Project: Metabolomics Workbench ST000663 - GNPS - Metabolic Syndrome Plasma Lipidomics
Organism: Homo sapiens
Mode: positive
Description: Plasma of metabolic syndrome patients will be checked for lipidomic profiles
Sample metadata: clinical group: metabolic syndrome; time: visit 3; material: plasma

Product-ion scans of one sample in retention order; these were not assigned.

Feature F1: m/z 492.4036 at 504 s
60.085,4; 102.129,100; 251.053,7; 363.156,12; 363.173,15; 419.233,42; 475.292,30; 492.406,10

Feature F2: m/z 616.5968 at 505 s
262.254,36; 265.973,2; 280.263,3; 313.275,14; 313.296,8; 314.278,17; 315.280,19; 341.308,12; 342.306,22; 343.314,12; 579.521,9; 580.543,6; 581.538,76; 581.592,5; 598.588,4; 599.555,6; 616.598,100

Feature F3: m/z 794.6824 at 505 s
184.071,5; 184.093,1; 252.261,4; 264.268,18; 282.275,2; 330.309,2; 444.345,2; 477.391,2; 521.378,3; 577.516,2; 614.604,1; 614.620,5; 616.608,1; 616.633,5; 620.528,1; 632.604,2; 734.454,2; 736.578,2; 794.677,100

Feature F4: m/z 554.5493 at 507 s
207.029,14; 223.062,14; 281.049,42; 283.267,5; 298.312,5; 355.071,68; 371.086,24; 371.106,30; 554.555,100

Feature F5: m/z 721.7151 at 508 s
59.064,6; 74.100,3; 88.114,6; 184.075,5; 264.268,34; 313.136,6; 330.179,3; 369.349,29; 370.352,30; 404.326,9; 580.531,27; 586.579,9; 604.600,100; 622.614,29; 630.611,5; 630.622,9; 661.499,17; 661.521,10; 661.570,5; 719.216,3; 719.279,5; 721.711,32

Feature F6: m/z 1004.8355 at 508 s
149.024,16; 167.035,4; 261.146,5; 279.150,4; 279.162,3; 391.284,100; 577.519,6; 579.531,64; 604.612,5; 614.556,22; 614.591,4; 944.635,3; 987.777,5; 1004.830,5

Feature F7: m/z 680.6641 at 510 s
59.063,15; 439.200,2; 495.262,12; 551.329,12; 604.608,5; 607.386,21; 663.450,65; 680.660,100

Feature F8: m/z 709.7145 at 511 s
59.065,2; 88.114,36; 264.269,9; 282.279,2; 604.556,2; 604.596,27; 604.632,1; 610.630,2; 615.506,1; 622.597,5; 622.618,9; 649.528,1; 668.235,4; 707.392,2; 709.714,100

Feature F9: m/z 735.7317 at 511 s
88.113,38; 252.267,3; 264.268,13; 282.286,1; 339.296,2; 419.306,5; 630.553,2; 630.613,22; 630.638,5; 648.615,10; 648.640,4; 675.554,4; 675.565,2; 733.327,3; 735.729,100

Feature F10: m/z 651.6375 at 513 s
88.118,6; 264.276,16; 265.266,21; 265.274,13; 266.278,20; 284.280,10; 603.595,6; 615.622,11; 632.615,10; 632.638,7; 633.624,100

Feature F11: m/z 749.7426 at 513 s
59.062,2; 69.044,6; 102.127,43; 205.119,2; 266.275,8; 370.357,3; 430.323,27; 432.361,11; 630.598,17; 630.644,17; 631.608,9; 632.617,56; 648.611,17; 689.574,34; 691.423,13; 696.529,41; 749.744,100

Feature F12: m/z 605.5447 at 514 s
56.070,5; 264.268,6; 605.542,100

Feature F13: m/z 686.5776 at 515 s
149.023,3; 385.348,10; 391.283,3; 429.089,6; 431.078,8; 432.354,7; 448.346,6; 668.579,9; 668.612,9; 669.406,5; 671.591,16; 671.612,8; 686.580,100

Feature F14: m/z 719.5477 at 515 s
282.276,4; 719.555,100

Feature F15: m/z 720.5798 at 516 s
59.061,7; 149.020,11; 184.075,33; 313.144,15; 317.220,10; 337.275,16; 369.355,100; 391.277,46; 579.518,52; 579.539,55

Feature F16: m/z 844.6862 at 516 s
102.126,3; 184.074,100; 201.028,5; 201.036,4; 219.169,8; 243.078,10; 299.142,6; 351.131,16; 351.142,10; 407.199,35; 463.256,18; 589.383,9; 589.406,12; 645.459,36; 766.524,7; 784.495,5; 784.541,3; 786.595,12; 825.003,7; 827.668,96

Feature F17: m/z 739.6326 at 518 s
59.061,3; 59.070,2; 59.089,1; 88.111,2; 89.113,2; 121.098,3; 175.148,1; 229.207,2; 243.201,4; 282.278,8; 331.251,1; 349.332,5; 369.343,8; 369.365,5; 370.354,13; 413.262,5; 620.509,6; 701.535,1; 703.543,3; 704.539,1; 722.503,13; 739.627,100

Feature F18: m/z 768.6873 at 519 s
88.114,25; 184.071,24; 184.078,19; 282.277,16; 310.310,81; 311.323,18; 361.273,11; 387.310,14; 579.524,28; 627.523,35; 768.682,100

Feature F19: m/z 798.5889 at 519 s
149.022,20; 167.033,4; 261.154,5; 279.158,15; 391.281,100; 408.311,6; 424.423,4; 798.584,15

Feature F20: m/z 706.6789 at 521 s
59.064,18; 111.083,2; 151.151,2; 184.070,2; 303.261,2; 333.279,63; 337.276,4; 339.290,44; 385.349,36; 407.311,13; 411.338,4; 591.567,9; 601.510,3; 630.608,6; 647.545,8; 671.554,62; 688.626,5; 689.471,2; 689.531,10; 689.572,48; 706.681,100

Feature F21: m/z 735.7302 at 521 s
88.114,28; 184.070,6; 252.273,4; 262.246,7; 264.268,11; 282.279,8; 284.280,3; 313.263,3; 338.278,6; 339.282,2; 344.112,3; 418.336,4; 419.336,6; 588.589,3; 600.592,3; 600.605,5; 618.610,27; 618.648,2; 630.588,2; 630.612,20; 630.635,5; 636.619,7; 648.633,5; 657.554,1; 657.569,3; 718.504,2; 718.534,12; 735.732,100

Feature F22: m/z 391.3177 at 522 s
149.023,100; 167.034,13; 279.159,6

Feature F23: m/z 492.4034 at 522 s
102.128,100; 251.044,7; 307.108,17; 363.170,30; 419.232,32; 475.291,8; 492.403,22

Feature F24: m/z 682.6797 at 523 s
59.063,12; 264.270,50; 265.270,35; 340.294,6; 496.268,18; 497.271,5; 553.336,24; 589.612,8; 609.393,28; 609.413,9; 618.628,17; 619.619,100; 637.617,30; 637.650,13; 664.610,15; 665.440,25; 665.461,60; 682.676,39

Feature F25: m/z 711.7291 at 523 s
76.088,7; 88.113,62; 264.268,13; 343.243,43; 373.283,16; 413.283,11; 614.472,41; 619.631,14; 620.661,14; 624.623,14; 624.646,7; 630.630,28; 634.510,14; 634.547,28; 638.626,35; 648.655,35; 666.636,21; 684.617,29; 711.733,100

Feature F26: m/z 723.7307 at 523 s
88.113,35; 264.269,4; 282.280,1; 369.347,5; 370.356,7; 600.610,1; 618.618,20; 624.630,1; 636.627,8; 706.505,2; 706.562,2; 723.729,100

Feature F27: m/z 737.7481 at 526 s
59.063,15; 88.114,12; 102.129,36; 250.254,2; 347.271,2; 431.284,4; 432.354,2; 432.368,2; 445.367,2; 450.281,4; 579.537,13; 579.571,2; 602.609,2; 618.601,4; 618.628,2; 619.633,3; 620.623,11; 638.626,4; 650.647,5; 677.503,4; 702.572,9; 719.597,4; 720.455,2; 720.514,2; 720.576,12; 735.270,2; 737.748,100

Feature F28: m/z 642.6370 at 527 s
250.258,1; 252.271,1; 264.273,2; 341.306,23; 594.591,3; 607.566,17; 624.636,2; 640.584,1; 642.633,100

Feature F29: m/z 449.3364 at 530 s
59.063,100; 255.026,3; 326.925,8; 449.339,51

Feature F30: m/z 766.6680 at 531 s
88.114,22; 184.075,5; 580.536,1; 581.542,1; 749.530,2; 766.667,100

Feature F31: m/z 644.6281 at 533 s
341.302,12; 342.307,20; 343.311,12; 608.564,15; 609.568,100; 644.631,45

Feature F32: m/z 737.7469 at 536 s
88.113,38; 264.268,7; 282.276,2; 614.619,2; 632.630,31; 650.641,10; 737.746,100

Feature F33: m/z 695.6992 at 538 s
264.269,35; 282.275,4; 579.531,5; 580.533,100; 614.617,8; 632.628,82; 650.643,25; 656.647,3; 660.596,4; 695.697,4

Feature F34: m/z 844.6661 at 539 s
116.968,8; 184.073,16; 195.035,100; 243.076,5; 351.131,9; 407.189,13; 589.396,11; 632.630,5; 672.618,36; 672.652,8; 748.594,7; 748.628,11; 767.480,3; 784.511,3; 784.538,7; 784.580,4; 786.605,4; 786.635,7; 827.649,7; 827.681,31

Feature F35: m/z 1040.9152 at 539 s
264.268,7; 614.621,6; 632.630,100; 650.641,55; 731.495,7; 1040.905,3

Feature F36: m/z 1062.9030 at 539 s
310.308,4; 413.264,10; 672.623,100; 1045.832,12; 1062.894,49

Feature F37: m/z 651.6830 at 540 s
264.269,31; 265.272,24; 282.279,4; 283.283,3; 615.625,12; 632.632,4; 633.635,100

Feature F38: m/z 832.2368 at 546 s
184.074,2; 221.085,4; 267.000,2; 281.051,7; 295.110,2; 299.058,3; 326.979,1; 341.018,3; 355.069,30; 400.984,1; 415.034,4; 429.089,4; 489.062,1; 503.108,4; 577.120,2; 815.215,1; 832.234,100

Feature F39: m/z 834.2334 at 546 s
184.074,4; 221.084,3; 223.080,1; 268.986,1; 281.052,4; 282.045,1; 283.044,1; 299.060,1; 301.056,2; 341.017,2; 343.011,1; 355.070,10; 356.072,7; 357.069,9; 371.105,1; 415.050,1; 416.040,2; 417.034,2; 429.082,2; 430.101,2; 431.086,2; 503.106,2; 504.105,1; 505.110,2; 578.117,1; 817.208,2; 831.577,1; 834.235,100

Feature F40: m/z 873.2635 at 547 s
59.063,8; 184.072,29; 185.073,2; 573.509,5; 615.500,8; 784.552,6; 785.579,15; 786.607,6; 854.768,2; 855.665,4; 855.702,16; 873.269,100

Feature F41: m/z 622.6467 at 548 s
71.088,1; 268.298,24; 282.313,4; 286.313,2; 300.331,1; 340.360,1; 354.369,10; 604.633,28; 605.644,1; 622.645,100

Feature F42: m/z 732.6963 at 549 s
88.113,15; 162.139,1; 184.073,16; 184.095,1; 205.185,1; 259.261,2; 264.270,8; 278.280,1; 337.267,5; 339.291,2; 369.358,4; 370.356,15; 371.354,14; 435.388,4; 642.446,2; 646.647,26; 664.646,2; 664.668,1; 664.688,3; 672.618,1; 674.615,3; 697.609,10; 704.053,3; 714.477,4; 715.553,2; 715.579,4; 715.632,2; 732.698,100

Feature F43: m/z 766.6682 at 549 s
88.115,14; 102.130,4; 103.126,2; 133.087,3; 167.063,2; 184.072,22; 581.546,2; 625.527,2; 679.548,11; 679.573,23; 766.659,100

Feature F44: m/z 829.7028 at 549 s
184.075,10; 301.150,2; 313.294,2; 420.389,2; 551.408,1; 563.412,2; 565.425,3; 577.539,2; 646.483,2; 742.587,2; 769.439,2; 769.637,4; 770.465,1; 785.584,1; 801.703,3; 829.702,100

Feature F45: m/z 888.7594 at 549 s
523.457,3; 571.467,5; 573.481,7; 575.500,18; 577.515,9; 589.487,7; 591.475,4; 597.488,17; 599.505,5; 603.518,3; 615.499,6; 828.598,4; 853.719,100; 870.737,3; 871.702,8; 871.734,5; 888.757,75

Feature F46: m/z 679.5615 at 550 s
88.113,1; 264.266,4; 265.269,2; 292.233,1; 369.336,1; 370.343,4; 413.259,11; 577.332,8; 581.540,2; 621.499,1; 644.606,6; 660.667,3; 661.651,7; 661.671,13; 662.384,1; 679.561,100

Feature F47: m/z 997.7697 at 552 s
59.064,2; 219.175,4; 310.311,4; 429.370,59; 430.379,6; 445.368,14; 488.431,5; 503.419,3; 504.426,3; 672.484,3; 937.613,4; 962.733,3; 979.575,2; 980.722,12; 997.771,100

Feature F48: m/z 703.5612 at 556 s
184.072,2; 247.129,2; 317.211,4; 335.217,4; 356.057,1; 369.351,3; 370.350,3; 430.086,1; 446.118,1; 574.463,2; 585.459,4; 589.463,1; 614.459,3; 615.468,20; 615.511,2; 632.463,4; 632.500,2; 643.217,1; 685.551,12; 686.559,5; 701.266,1; 703.557,100

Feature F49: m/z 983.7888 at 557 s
88.113,2; 403.349,3; 429.371,46; 430.375,4; 431.385,2; 445.368,10; 446.379,2; 487.372,2; 488.385,3; 503.412,2; 503.425,1; 650.505,2; 672.511,3; 896.737,2; 923.631,1; 965.727,2; 965.803,3; 966.727,2; 983.801,100

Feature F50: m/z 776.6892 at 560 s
88.114,71; 184.073,23; 281.052,7; 355.069,33; 369.349,9; 371.103,27; 385.273,21; 389.273,8; 392.302,12; 429.091,34; 432.343,20; 445.114,28; 445.204,10; 446.199,18; 460.389,38; 463.232,13; 503.101,16; 575.490,14; 577.509,22; 635.524,8; 716.426,31; 716.456,81; 716.478,29; 734.474,12; 741.646,12; 758.483,7; 758.571,14; 758.614,100

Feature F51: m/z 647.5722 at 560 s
81.073,1; 119.084,1; 135.120,2; 147.115,1; 149.131,1; 161.134,1; 163.149,1; 175.151,1; 203.183,1; 217.194,1; 257.225,1; 279.231,11; 291.231,3; 331.266,1; 341.324,1; 345.279,1; 359.296,4; 367.328,1; 367.344,3; 369.351,14; 371.285,5; 385.311,3; 407.323,2; 437.393,1; 439.354,2; 535.441,2; 563.477,2; 647.570,100
